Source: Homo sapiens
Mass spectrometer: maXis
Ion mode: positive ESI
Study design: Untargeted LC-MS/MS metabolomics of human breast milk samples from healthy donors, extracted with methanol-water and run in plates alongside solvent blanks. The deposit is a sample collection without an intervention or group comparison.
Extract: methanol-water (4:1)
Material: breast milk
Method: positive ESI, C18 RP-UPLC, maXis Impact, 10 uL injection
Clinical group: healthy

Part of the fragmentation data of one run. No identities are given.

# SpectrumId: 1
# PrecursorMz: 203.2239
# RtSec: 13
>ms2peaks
mz 185.029 abund 566
mz 173.030 abund 1000
mz 163.045 abund 518
mz 161.030 abund 853
mz 157.032 abund 448
mz 155.020 abund 433
mz 149.028 abund 609
mz 145.034 abund 645
mz 131.019 abund 577
mz 97.030 abund 886
$$$$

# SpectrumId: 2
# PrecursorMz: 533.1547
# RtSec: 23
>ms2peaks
mz 362.097 abund 1000
mz 353.092 abund 344
mz 344.087 abund 116
mz 321.049 abund 125
mz 281.070 abund 188
mz 279.039 abund 120
mz 272.065 abund 357
mz 263.060 abund 212
mz 200.044 abund 238
mz 191.039 abund 384
$$$$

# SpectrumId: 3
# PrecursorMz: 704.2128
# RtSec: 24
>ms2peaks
mz 366.108 abund 59
mz 365.105 abund 1000
mz 363.099 abund 22
mz 362.097 abund 228
mz 353.092 abund 43
mz 325.114 abund 35
mz 281.071 abund 15
mz 272.065 abund 23
mz 163.060 abund 105
mz 145.049 abund 33
$$$$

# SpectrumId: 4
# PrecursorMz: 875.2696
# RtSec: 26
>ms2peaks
mz 534.158 abund 22
mz 533.656 abund 40
mz 533.153 abund 102
mz 364.103 abund 22
mz 363.100 abund 82
mz 362.096 abund 1000
mz 353.091 abund 31
mz 281.074 abund 20
mz 272.062 abund 15
$$$$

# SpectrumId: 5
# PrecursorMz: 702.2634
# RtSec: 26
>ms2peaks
mz 365.106 abund 146
mz 363.101 abund 42
mz 362.097 abund 1000
mz 353.093 abund 151
mz 343.125 abund 57
mz 325.112 abund 182
mz 281.071 abund 59
mz 272.064 abund 66
mz 163.061 abund 441
mz 145.050 abund 156
$$$$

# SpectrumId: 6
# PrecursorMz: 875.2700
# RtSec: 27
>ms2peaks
mz 534.156 abund 19
mz 533.653 abund 45
mz 533.154 abund 151
mz 364.091 abund 22
mz 363.098 abund 90
mz 362.097 abund 1000
mz 353.092 abund 58
mz 281.072 abund 12
$$$$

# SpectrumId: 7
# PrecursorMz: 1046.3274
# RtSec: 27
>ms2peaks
mz 534.157 abund 54
mz 533.656 abund 218
mz 533.154 abund 453
mz 365.105 abund 223
mz 364.094 abund 21
mz 363.097 abund 115
mz 362.096 abund 1000
mz 343.121 abund 67
mz 325.116 abund 78
mz 163.061 abund 64
$$$$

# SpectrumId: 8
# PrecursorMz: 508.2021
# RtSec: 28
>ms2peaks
mz 365.105 abund 183
mz 337.093 abund 76
mz 264.065 abund 46
mz 191.045 abund 52
mz 182.033 abund 53
mz 167.090 abund 59
mz 166.086 abund 681
mz 145.051 abund 41
mz 121.086 abund 106
mz 120.081 abund 1000
$$$$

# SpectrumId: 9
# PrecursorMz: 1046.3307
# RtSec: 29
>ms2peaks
mz 534.156 abund 73
mz 533.659 abund 171
mz 533.155 abund 427
mz 365.104 abund 154
mz 364.094 abund 46
mz 363.099 abund 42
mz 362.097 abund 1000
mz 343.121 abund 30
mz 325.113 abund 80
mz 163.060 abund 33
$$$$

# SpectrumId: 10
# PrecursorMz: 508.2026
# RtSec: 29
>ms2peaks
mz 365.107 abund 85
mz 264.067 abund 40
mz 200.041 abund 22
mz 191.042 abund 40
mz 167.090 abund 66
mz 166.087 abund 594
mz 149.060 abund 44
mz 145.048 abund 23
mz 121.084 abund 51
mz 120.081 abund 1000
$$$$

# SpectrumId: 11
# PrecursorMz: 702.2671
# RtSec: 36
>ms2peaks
mz 365.107 abund 180
mz 363.101 abund 63
mz 362.097 abund 1000
mz 353.091 abund 126
mz 343.122 abund 67
mz 325.119 abund 116
mz 281.069 abund 62
mz 272.067 abund 98
mz 163.060 abund 379
mz 145.050 abund 109
$$$$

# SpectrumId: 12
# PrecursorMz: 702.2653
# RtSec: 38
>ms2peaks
mz 365.105 abund 215
mz 363.096 abund 61
mz 362.097 abund 1000
mz 353.091 abund 174
mz 325.114 abund 148
mz 272.063 abund 64
mz 263.062 abund 54
mz 163.060 abund 357
mz 145.050 abund 95
mz 127.040 abund 51
$$$$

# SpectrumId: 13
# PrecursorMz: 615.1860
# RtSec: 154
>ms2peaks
mz 482.984 abund 64
mz 482.195 abund 47
mz 456.939 abund 51
mz 363.104 abund 59
mz 338.111 abund 170
mz 337.106 abund 1000
mz 323.056 abund 71
mz 301.069 abund 181
mz 279.088 abund 51
mz 204.053 abund 56
$$$$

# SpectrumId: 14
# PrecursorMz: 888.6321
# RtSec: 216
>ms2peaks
mz 287.180 abund 241
mz 286.176 abund 1000
mz 240.134 abund 90
mz 219.116 abund 117
mz 211.146 abund 350
mz 201.093 abund 119
mz 191.116 abund 158
mz 183.150 abund 262
mz 120.081 abund 130
mz 102.054 abund 107
$$$$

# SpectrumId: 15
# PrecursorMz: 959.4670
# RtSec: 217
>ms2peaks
mz 858.898 abund 61
mz 858.407 abund 51
mz 385.247 abund 60
mz 287.178 abund 184
mz 286.176 abund 1000
mz 211.143 abund 279
mz 189.125 abund 109
mz 184.153 abund 53
mz 183.148 abund 181
mz 143.121 abund 35
$$$$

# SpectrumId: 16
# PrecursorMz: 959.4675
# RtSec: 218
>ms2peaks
mz 859.399 abund 53
mz 858.922 abund 35
mz 858.398 abund 54
mz 385.248 abund 122
mz 287.180 abund 196
mz 286.176 abund 1000
mz 211.144 abund 220
mz 189.123 abund 83
mz 183.150 abund 216
mz 171.113 abund 56
$$$$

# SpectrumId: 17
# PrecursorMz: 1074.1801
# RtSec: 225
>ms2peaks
mz 979.459 abund 72
mz 979.127 abund 99
mz 978.786 abund 82
mz 940.433 abund 77
mz 940.092 abund 59
mz 287.183 abund 65
mz 286.176 abund 1000
mz 244.094 abund 83
mz 211.146 abund 72
mz 183.150 abund 159
$$$$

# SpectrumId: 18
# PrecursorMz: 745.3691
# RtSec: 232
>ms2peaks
mz 668.274 abund 160
mz 347.117 abund 102
mz 333.065 abund 199
mz 287.174 abund 156
mz 286.176 abund 1000
mz 211.144 abund 141
mz 189.122 abund 216
mz 185.060 abund 100
mz 183.151 abund 459
mz 175.074 abund 102
$$$$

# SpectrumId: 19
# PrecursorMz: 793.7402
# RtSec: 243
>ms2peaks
mz 764.423 abund 584
mz 763.929 abund 808
mz 717.053 abund 289
mz 716.723 abund 237
mz 622.348 abund 250
mz 514.176 abund 377
mz 339.202 abund 502
mz 284.126 abund 618
mz 213.087 abund 1000
mz 211.145 abund 235
$$$$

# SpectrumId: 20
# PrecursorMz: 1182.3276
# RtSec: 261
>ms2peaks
mz 1182.339 abund 240
mz 1144.659 abund 341
mz 1143.653 abund 428
mz 933.516 abund 218
mz 862.477 abund 301
mz 785.444 abund 274
mz 426.235 abund 232
mz 298.214 abund 1000
mz 185.134 abund 382
mz 157.138 abund 270
$$$$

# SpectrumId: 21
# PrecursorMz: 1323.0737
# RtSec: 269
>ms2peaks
mz 1323.093 abund 1000
mz 834.537 abund 252
mz 721.457 abund 202
mz 623.391 abund 180
mz 608.370 abund 296
mz 509.311 abund 181
mz 396.226 abund 211
mz 325.186 abund 168
mz 197.131 abund 190
mz 169.132 abund 184
$$$$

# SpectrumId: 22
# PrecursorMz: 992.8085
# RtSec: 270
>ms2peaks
mz 862.476 abund 752
mz 721.460 abund 593
mz 572.327 abund 925
mz 509.309 abund 628
mz 495.292 abund 570
mz 280.166 abund 775
mz 205.119 abund 657
mz 197.127 abund 1000
mz 183.149 abund 727
mz 169.133 abund 724
$$$$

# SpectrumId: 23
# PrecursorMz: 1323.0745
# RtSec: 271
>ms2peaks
mz 1323.081 abund 1000
mz 834.546 abund 144
mz 721.454 abund 195
mz 608.385 abund 127
mz 425.269 abund 121
mz 396.228 abund 190
mz 325.194 abund 262
mz 296.196 abund 152
mz 197.127 abund 188
mz 169.138 abund 203
$$$$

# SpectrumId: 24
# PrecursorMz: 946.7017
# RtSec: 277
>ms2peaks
mz 552.316 abund 546
mz 453.245 abund 724
mz 354.177 abund 750
mz 310.213 abund 580
mz 226.118 abund 523
mz 213.160 abund 741
mz 211.143 abund 550
mz 205.118 abund 453
mz 185.163 abund 816
mz 183.149 abund 1000
$$$$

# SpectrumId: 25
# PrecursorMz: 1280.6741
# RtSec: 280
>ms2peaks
mz 1136.106 abund 582
mz 1135.603 abund 639
mz 566.328 abund 500
mz 453.246 abund 489
mz 410.242 abund 644
mz 367.237 abund 696
mz 340.161 abund 485
mz 268.166 abund 507
mz 226.118 abund 1000
mz 211.144 abund 506
$$$$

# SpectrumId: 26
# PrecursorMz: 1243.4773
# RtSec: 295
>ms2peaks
mz 566.325 abund 450
mz 453.244 abund 741
mz 437.220 abund 693
mz 410.241 abund 734
mz 318.149 abund 556
mz 282.180 abund 454
mz 268.166 abund 685
mz 226.117 abund 1000
mz 211.145 abund 879
mz 183.149 abund 508
$$$$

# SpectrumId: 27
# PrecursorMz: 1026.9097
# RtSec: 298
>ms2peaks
mz 862.477 abund 251
mz 687.372 abund 291
mz 323.170 abund 495
mz 226.119 abund 1000
mz 217.133 abund 376
mz 211.145 abund 700
mz 204.085 abund 260
mz 183.151 abund 543
mz 169.134 abund 231
mz 101.069 abund 307
$$$$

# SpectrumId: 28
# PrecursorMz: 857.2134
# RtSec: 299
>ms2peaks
mz 436.253 abund 202
mz 339.200 abund 201
mz 323.168 abund 195
mz 226.119 abund 1000
mz 217.133 abund 167
mz 211.144 abund 380
mz 198.124 abund 203
mz 197.129 abund 186
mz 183.149 abund 435
mz 129.101 abund 214
$$$$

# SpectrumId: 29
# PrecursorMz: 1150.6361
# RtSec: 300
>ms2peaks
mz 697.369 abund 219
mz 624.372 abund 193
mz 436.254 abund 237
mz 366.139 abund 245
mz 341.183 abund 328
mz 323.172 abund 243
mz 226.118 abund 1000
mz 211.144 abund 556
mz 204.086 abund 189
mz 183.149 abund 323
$$$$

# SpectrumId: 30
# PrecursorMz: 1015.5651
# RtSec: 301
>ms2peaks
mz 640.380 abund 248
mz 624.371 abund 224
mz 511.288 abund 259
mz 436.254 abund 444
mz 354.176 abund 331
mz 323.170 abund 430
mz 226.119 abund 1000
mz 211.147 abund 501
mz 204.085 abund 356
mz 183.148 abund 709
$$$$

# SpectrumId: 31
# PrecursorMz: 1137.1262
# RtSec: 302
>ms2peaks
mz 624.378 abund 179
mz 436.257 abund 226
mz 339.199 abund 274
mz 323.172 abund 228
mz 268.165 abund 192
mz 226.119 abund 1000
mz 211.143 abund 586
mz 198.124 abund 216
mz 183.149 abund 401
mz 110.071 abund 182
$$$$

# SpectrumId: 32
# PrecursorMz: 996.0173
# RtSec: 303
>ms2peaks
mz 640.379 abund 241
mz 436.256 abund 262
mz 354.178 abund 255
mz 339.204 abund 224
mz 323.171 abund 248
mz 226.154 abund 207
mz 226.118 abund 1000
mz 211.144 abund 501
mz 198.124 abund 305
mz 183.149 abund 480
$$$$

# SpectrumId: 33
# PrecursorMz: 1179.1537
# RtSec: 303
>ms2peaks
mz 1059.619 abund 218
mz 906.492 abund 154
mz 905.483 abund 202
mz 436.255 abund 299
mz 342.184 abund 209
mz 341.181 abund 633
mz 323.171 abund 156
mz 226.119 abund 1000
mz 211.142 abund 227
mz 183.149 abund 156
$$$$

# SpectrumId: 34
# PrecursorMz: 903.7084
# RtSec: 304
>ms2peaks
mz 624.372 abund 227
mz 436.252 abund 321
mz 354.176 abund 203
mz 323.173 abund 226
mz 226.154 abund 165
mz 226.118 abund 1000
mz 211.145 abund 413
mz 198.124 abund 192
mz 183.149 abund 504
mz 136.077 abund 194
$$$$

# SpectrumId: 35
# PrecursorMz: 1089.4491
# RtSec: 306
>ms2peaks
mz 572.324 abund 200
mz 453.243 abund 205
mz 436.254 abund 259
mz 327.168 abund 244
mz 323.175 abund 228
mz 226.152 abund 206
mz 226.119 abund 1000
mz 211.143 abund 457
mz 198.126 abund 198
mz 183.150 abund 318
$$$$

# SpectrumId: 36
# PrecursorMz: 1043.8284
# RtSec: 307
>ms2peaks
mz 511.292 abund 267
mz 436.253 abund 276
mz 354.175 abund 287
mz 327.169 abund 252
mz 323.170 abund 365
mz 282.179 abund 221
mz 226.119 abund 1000
mz 211.145 abund 350
mz 204.085 abund 267
mz 183.149 abund 654
$$$$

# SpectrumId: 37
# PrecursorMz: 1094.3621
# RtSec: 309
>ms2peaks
mz 776.457 abund 192
mz 598.306 abund 280
mz 323.168 abund 232
mz 286.137 abund 210
mz 245.126 abund 213
mz 227.118 abund 202
mz 226.119 abund 1000
mz 211.143 abund 254
mz 198.124 abund 194
mz 183.152 abund 313
$$$$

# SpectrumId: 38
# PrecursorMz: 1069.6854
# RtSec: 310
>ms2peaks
mz 640.375 abund 205
mz 624.368 abund 215
mz 598.303 abund 218
mz 511.290 abund 223
mz 436.257 abund 388
mz 354.177 abund 198
mz 323.173 abund 218
mz 226.119 abund 1000
mz 211.143 abund 444
mz 183.150 abund 530
$$$$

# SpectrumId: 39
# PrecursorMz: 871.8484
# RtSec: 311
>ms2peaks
mz 354.178 abund 206
mz 323.171 abund 386
mz 282.181 abund 190
mz 245.130 abund 275
mz 226.158 abund 191
mz 226.118 abund 1000
mz 211.143 abund 294
mz 198.124 abund 296
mz 183.148 abund 390
mz 136.072 abund 221
$$$$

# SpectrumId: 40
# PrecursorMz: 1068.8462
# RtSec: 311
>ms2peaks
mz 624.370 abund 300
mz 511.286 abund 249
mz 448.234 abund 203
mz 436.256 abund 314
mz 354.178 abund 247
mz 327.168 abund 254
mz 323.169 abund 375
mz 226.119 abund 1000
mz 211.144 abund 498
mz 183.147 abund 536
$$$$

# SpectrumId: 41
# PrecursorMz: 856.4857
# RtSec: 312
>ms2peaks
mz 697.366 abund 207
mz 507.227 abund 186
mz 327.171 abund 198
mz 323.173 abund 344
mz 245.132 abund 198
mz 226.118 abund 1000
mz 211.145 abund 220
mz 197.129 abund 213
mz 183.149 abund 324
mz 169.133 abund 258
$$$$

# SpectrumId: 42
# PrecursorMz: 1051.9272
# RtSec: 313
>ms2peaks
mz 624.372 abund 182
mz 436.254 abund 277
mz 327.166 abund 182
mz 323.175 abund 199
mz 242.152 abund 181
mz 226.119 abund 1000
mz 211.143 abund 390
mz 203.123 abund 393
mz 197.128 abund 234
mz 183.149 abund 457
$$$$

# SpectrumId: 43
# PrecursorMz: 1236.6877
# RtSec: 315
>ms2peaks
mz 1059.629 abund 239
mz 905.494 abund 193
mz 436.260 abund 374
mz 381.221 abund 152
mz 342.193 abund 183
mz 341.182 abund 1000
mz 324.153 abund 169
mz 323.167 abund 164
mz 268.130 abund 232
mz 226.119 abund 667
$$$$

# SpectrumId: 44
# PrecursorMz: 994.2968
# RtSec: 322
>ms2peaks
mz 480.317 abund 174
mz 354.175 abund 191
mz 294.190 abund 183
mz 282.182 abund 191
mz 268.173 abund 352
mz 226.118 abund 1000
mz 211.143 abund 409
mz 200.137 abund 198
mz 197.126 abund 293
mz 183.148 abund 577
$$$$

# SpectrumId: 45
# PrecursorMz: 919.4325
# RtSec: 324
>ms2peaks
mz 484.792 abund 203
mz 436.256 abund 237
mz 339.206 abund 198
mz 327.163 abund 226
mz 323.171 abund 216
mz 226.119 abund 1000
mz 211.144 abund 294
mz 183.149 abund 500
mz 136.076 abund 219
mz 101.073 abund 184
$$$$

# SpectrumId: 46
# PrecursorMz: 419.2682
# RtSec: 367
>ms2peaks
mz 298.020 abund 61
mz 283.146 abund 105
mz 266.135 abund 82
mz 265.132 abund 1000
mz 248.118 abund 90
mz 247.122 abund 559
mz 229.113 abund 108
mz 211.100 abund 140
mz 187.070 abund 59
mz 121.100 abund 58
$$$$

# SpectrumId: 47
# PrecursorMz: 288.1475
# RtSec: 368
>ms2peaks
mz 266.128 abund 84
mz 265.131 abund 1000
mz 247.122 abund 685
mz 229.110 abund 156
mz 215.020 abund 70
mz 211.104 abund 132
mz 205.076 abund 117
mz 166.979 abund 73
mz 156.004 abund 99
mz 128.987 abund 147
$$$$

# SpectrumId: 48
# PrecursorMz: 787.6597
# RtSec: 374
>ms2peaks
mz 688.939 abund 66
mz 604.534 abund 137
mz 603.530 abund 261
mz 355.180 abund 60
mz 212.144 abund 70
mz 186.080 abund 75
mz 185.074 abund 145
mz 184.073 abund 1000
mz 141.034 abund 57
mz 116.923 abund 61
$$$$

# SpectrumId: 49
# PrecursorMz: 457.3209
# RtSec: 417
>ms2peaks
mz 311.177 abund 43
mz 294.165 abund 33
mz 293.162 abund 376
mz 277.189 abund 56
mz 276.155 abund 78
mz 275.153 abund 1000
mz 258.146 abund 26
mz 257.143 abund 206
mz 240.133 abund 17
mz 239.133 abund 117
$$$$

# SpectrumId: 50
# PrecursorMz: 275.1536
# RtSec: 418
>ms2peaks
mz 275.154 abund 1000
mz 258.125 abund 32
mz 257.141 abund 308
mz 241.160 abund 35
mz 240.136 abund 73
mz 239.133 abund 192
mz 217.035 abund 50
mz 207.100 abund 32
mz 109.000 abund 30
mz 82.980 abund 28
$$$$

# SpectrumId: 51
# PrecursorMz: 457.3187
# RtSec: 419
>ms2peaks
mz 353.200 abund 40
mz 311.174 abund 59
mz 294.173 abund 47
mz 293.165 abund 523
mz 277.191 abund 87
mz 276.153 abund 157
mz 275.154 abund 1000
mz 257.142 abund 175
mz 240.137 abund 44
mz 239.136 abund 124
$$$$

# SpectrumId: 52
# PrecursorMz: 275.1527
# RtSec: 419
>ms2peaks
mz 275.153 abund 1000
mz 269.040 abund 37
mz 258.144 abund 48
mz 257.140 abund 213
mz 256.262 abund 32
mz 240.138 abund 39
mz 239.165 abund 34
mz 239.131 abund 138
mz 233.069 abund 46
mz 140.916 abund 36
$$$$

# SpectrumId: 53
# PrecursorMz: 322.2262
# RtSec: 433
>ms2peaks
mz 305.194 abund 82
mz 303.184 abund 1000
mz 286.173 abund 176
mz 285.240 abund 152
mz 285.175 abund 301
mz 267.165 abund 517
mz 223.049 abund 323
mz 167.021 abund 516
mz 149.010 abund 88
mz 131.001 abund 180
$$$$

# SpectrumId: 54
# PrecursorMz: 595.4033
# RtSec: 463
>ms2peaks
mz 525.089 abund 47
mz 353.187 abund 45
mz 341.163 abund 49
mz 337.194 abund 52
mz 336.193 abund 291
mz 335.189 abund 1000
mz 318.181 abund 195
mz 317.182 abund 893
mz 302.208 abund 59
mz 95.085 abund 51
$$$$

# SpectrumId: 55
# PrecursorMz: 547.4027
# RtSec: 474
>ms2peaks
mz 421.299 abund 85
mz 331.222 abund 42
mz 330.203 abund 146
mz 329.200 abund 1000
mz 312.192 abund 196
mz 311.189 abund 964
mz 293.179 abund 143
mz 184.076 abund 99
mz 135.977 abund 38
mz 117.073 abund 41
$$$$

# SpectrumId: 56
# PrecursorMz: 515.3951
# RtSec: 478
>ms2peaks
mz 405.247 abund 195
mz 387.237 abund 361
mz 350.257 abund 525
mz 331.215 abund 1000
mz 313.204 abund 458
mz 231.144 abund 571
mz 223.051 abund 332
mz 167.024 abund 306
mz 131.001 abund 187
mz 112.030 abund 251
$$$$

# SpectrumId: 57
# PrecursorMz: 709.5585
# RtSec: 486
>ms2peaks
mz 426.314 abund 12
mz 381.289 abund 33
mz 380.345 abund 11
mz 380.285 abund 173
mz 379.281 abund 1000
mz 354.269 abund 71
mz 353.265 abund 394
$$$$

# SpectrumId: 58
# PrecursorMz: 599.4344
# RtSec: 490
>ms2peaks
mz 357.219 abund 38
mz 356.219 abund 41
mz 355.213 abund 102
mz 341.198 abund 18
mz 338.207 abund 244
mz 337.205 abund 1000
mz 329.015 abund 18
mz 320.198 abund 44
mz 319.194 abund 163
mz 174.991 abund 18
$$$$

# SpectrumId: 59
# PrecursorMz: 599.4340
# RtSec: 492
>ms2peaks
mz 507.021 abund 20
mz 356.214 abund 37
mz 355.212 abund 251
mz 339.281 abund 24
mz 338.208 abund 141
mz 337.288 abund 19
mz 337.207 abund 1000
mz 321.228 abund 22
mz 320.196 abund 29
mz 319.195 abund 208
$$$$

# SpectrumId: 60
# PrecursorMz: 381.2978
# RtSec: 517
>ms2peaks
mz 191.004 abund 389
mz 189.006 abund 941
mz 185.011 abund 735
mz 181.054 abund 366
mz 174.990 abund 1000
mz 170.994 abund 552
mz 167.037 abund 572
mz 149.010 abund 355
mz 140.984 abund 429
mz 131.000 abund 379
$$$$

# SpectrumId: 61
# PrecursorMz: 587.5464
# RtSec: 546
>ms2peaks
mz 587.548 abund 1000
mz 543.388 abund 64
mz 394.668 abund 100
mz 368.162 abund 68
mz 299.143 abund 141
mz 293.156 abund 83
mz 286.141 abund 84
mz 186.993 abund 77
mz 171.034 abund 71
mz 161.011 abund 77
$$$$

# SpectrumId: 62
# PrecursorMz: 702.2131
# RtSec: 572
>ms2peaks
mz 371.104 abund 325
mz 360.027 abund 171
mz 359.028 abund 373
mz 356.070 abund 325
mz 355.070 abund 1000
mz 299.063 abund 714
mz 285.010 abund 257
mz 223.066 abund 328
mz 184.074 abund 167
mz 167.057 abund 167
$$$$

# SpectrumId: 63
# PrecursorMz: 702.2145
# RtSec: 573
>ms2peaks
mz 371.102 abund 164
mz 359.030 abund 484
mz 356.072 abund 200
mz 355.070 abund 1000
mz 341.019 abund 178
mz 300.064 abund 169
mz 299.062 abund 607
mz 285.009 abund 220
mz 223.061 abund 329
mz 184.074 abund 233
$$$$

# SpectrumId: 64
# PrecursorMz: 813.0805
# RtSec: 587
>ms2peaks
mz 795.536 abund 57
mz 679.468 abund 72
mz 621.413 abund 72
mz 564.372 abund 49
mz 563.378 abund 45
mz 505.336 abund 111
mz 186.127 abund 53
mz 185.077 abund 54
mz 184.073 abund 1000
mz 151.147 abund 43
$$$$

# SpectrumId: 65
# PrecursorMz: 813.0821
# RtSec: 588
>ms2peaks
mz 679.449 abund 66
mz 661.452 abund 60
mz 621.419 abund 72
mz 447.298 abund 131
mz 389.250 abund 62
mz 233.175 abund 100
mz 184.074 abund 1000
mz 175.132 abund 168
mz 157.119 abund 56
mz 115.074 abund 92
$$$$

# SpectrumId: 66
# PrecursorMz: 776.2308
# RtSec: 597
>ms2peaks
mz 429.088 abund 249
mz 373.084 abund 169
mz 372.099 abund 198
mz 371.100 abund 317
mz 359.029 abund 518
mz 356.070 abund 522
mz 355.069 abund 1000
mz 299.063 abund 678
mz 285.009 abund 325
mz 223.064 abund 472
$$$$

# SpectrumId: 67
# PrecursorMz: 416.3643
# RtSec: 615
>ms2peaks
mz 416.363 abund 321
mz 205.123 abund 84
mz 192.110 abund 71
mz 191.108 abund 239
mz 177.091 abund 135
mz 152.081 abund 112
mz 151.075 abund 1000
mz 150.069 abund 238
mz 135.080 abund 50
mz 122.075 abund 51
$$$$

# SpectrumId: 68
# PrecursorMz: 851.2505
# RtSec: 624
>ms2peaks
mz 445.119 abund 222
mz 429.085 abund 347
mz 371.101 abund 334
mz 359.029 abund 437
mz 357.072 abund 249
mz 356.067 abund 602
mz 355.069 abund 1000
mz 300.061 abund 192
mz 299.062 abund 304
mz 297.081 abund 210
$$$$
